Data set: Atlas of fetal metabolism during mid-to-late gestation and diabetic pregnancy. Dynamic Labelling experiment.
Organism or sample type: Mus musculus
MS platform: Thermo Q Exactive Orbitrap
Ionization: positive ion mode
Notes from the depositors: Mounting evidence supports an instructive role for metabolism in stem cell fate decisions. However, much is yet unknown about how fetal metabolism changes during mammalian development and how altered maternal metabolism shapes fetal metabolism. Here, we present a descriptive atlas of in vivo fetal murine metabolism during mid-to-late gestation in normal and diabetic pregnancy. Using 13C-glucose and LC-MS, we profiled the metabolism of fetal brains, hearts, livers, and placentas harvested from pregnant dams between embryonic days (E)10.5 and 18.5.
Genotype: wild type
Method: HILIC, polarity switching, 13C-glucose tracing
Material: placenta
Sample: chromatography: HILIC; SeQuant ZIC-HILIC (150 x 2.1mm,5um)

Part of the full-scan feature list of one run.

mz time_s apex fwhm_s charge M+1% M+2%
189.1251 765 3.2e4 17 - - -
189.1225 765 1.1e4 17 - - -
96.0447 765 5.3e3 509 - - -
103.9558 765 5.3e3 43 - - -
186.1851 769 3.9e3 23 - - -
365.1042 769 3.5e3 23 - - -
139.9877 769 3.2e3 30 - - -
160.1330 772 1.0e5 23 1 9 -
204.1227 772 8.0e4 23 1 9 -
130.0498 772 6.2e4 23 - - -
126.0219 772 5.2e4 17 - - -
144.1017 772 4.3e4 23 - - -
148.0601 772 3.3e4 23 - - -
113.9638 772 2.0e4 56 - - -
158.1173 772 1.8e4 86 - - -
169.9856 772 1.7e4 27 - - -
146.1173 772 1.5e4 23 - - -
137.0456 772 1.2e4 36 - - -
138.0548 772 1.2e4 83 - - -
147.0762 775 5.2e4 23 - - -
90.0553 775 1.5e4 23 - - -
154.9900 775 1.5e4 43 - - -
148.0036 775 9.0e3 20 - - -
140.0704 775 5.6e3 173 - - -
309.1648 775 5.4e3 73 - - -
98.9845 775 4.7e3 27 - - -
157.0857 775 4.6e3 163 - - -
434.0372 775 4.4e3 122 - - -
227.1388 775 3.8e3 23 - - -
88.0397 779 4.9e3 173 - - -
136.1119 779 4.8e3 133 - - -
277.9567 779 4.4e3 93 - - -
252.1624 782 2.7e4 20 2 33 -
176.0917 782 3.7e3 24 - - -
206.0892 785 4.5e3 156 - - -
204.0862 785 4.2e3 43 - - -
171.1202 785 4.1e3 120 - - -
123.0666 785 3.5e3 129 - - -
119.0856 789 8.9e3 63 - - -
354.2093 789 4.6e3 177 - - -
160.9667 789 4.2e3 103 - - -
203.0524 792 1.0e4 66 - - -
156.9904 792 8.7e3 92 - - -
147.0802 792 7.5e3 146 - - -
210.1852 792 3.7e3 40 - - -
193.0018 792 3.5e3 43 - - -
317.9332 792 3.5e3 87 - - -
244.1903 792 3.2e3 23 - - -
104.1073 795 1.2e5 20 1 4 -
282.2784 795 8.1e4 17 - - -
209.0684 795 3.3e4 106 - - -
280.2628 795 1.9e4 30 - - -
396.9150 795 1.6e4 146 - - -
101.0712 795 6.3e3 113 - - -
234.0886 795 5.3e3 47 - - -
314.1782 795 5.0e3 116 - - -
97.0400 795 4.9e3 56 - - -
135.1167 795 4.5e3 167 - - -
152.1067 795 4.5e3 70 - - -
116.1071 795 4.2e3 107 - - -
176.9612 795 4.0e3 107 - - -
277.0942 795 3.9e3 60 - - -
399.1431 795 3.9e3 40 - - -
278.2014 795 3.8e3 27 - - -
155.0813 795 3.6e3 50 - - -
300.1433 795 3.4e3 20 - - -
370.1849 795 3.1e3 26 - - -
172.1098 795 2.9e3 23 - - -
109.1014 799 5.8e4 87 - - -
445.1635 799 1.7e4 113 - - -
293.9334 799 9.4e3 139 - - -
232.0400 799 4.6e3 17 - - -
197.1280 799 4.5e3 123 - - -
182.1173 799 3.6e3 53 - - -
81.0259 799 3.4e3 97 - - -
279.1005 799 3.0e3 33 - - -
311.9441 802 2.3e4 139 - - -
144.1381 802 4.5e3 117 - - -
262.1429 802 3.9e3 120 - - -
124.0870 802 3.6e3 110 - - -
335.9438 805 5.4e3 93 - - -
250.9935 805 5.0e3 110 - - -
261.1204 809 1.8e4 120 - - -
365.1042 809 4.6e3 43 - - -
221.0166 809 4.5e3 97 - - -
288.1434 809 3.1e3 13 - - -
184.0966 809 2.9e3 36 - - -
362.0219 809 2.7e3 30 - - -
115.9642 812 1.2e4 89 - - -
212.1146 812 5.0e3 40 - - -
438.8832 812 3.8e3 40 - - -
496.8686 812 3.7e3 80 - - -
113.1155 815 1.3e5 13 - - -
193.0945 815 1.1e5 113 1 10 -
318.9379 815 9.2e3 152 - - -
338.8689 815 3.9e3 83 - - -
99.0444 815 3.8e3 40 - - -
383.8754 815 3.5e3 70 - - -
209.1538 815 3.4e3 43 - - -
168.1017 815 3.1e3 40 - - -
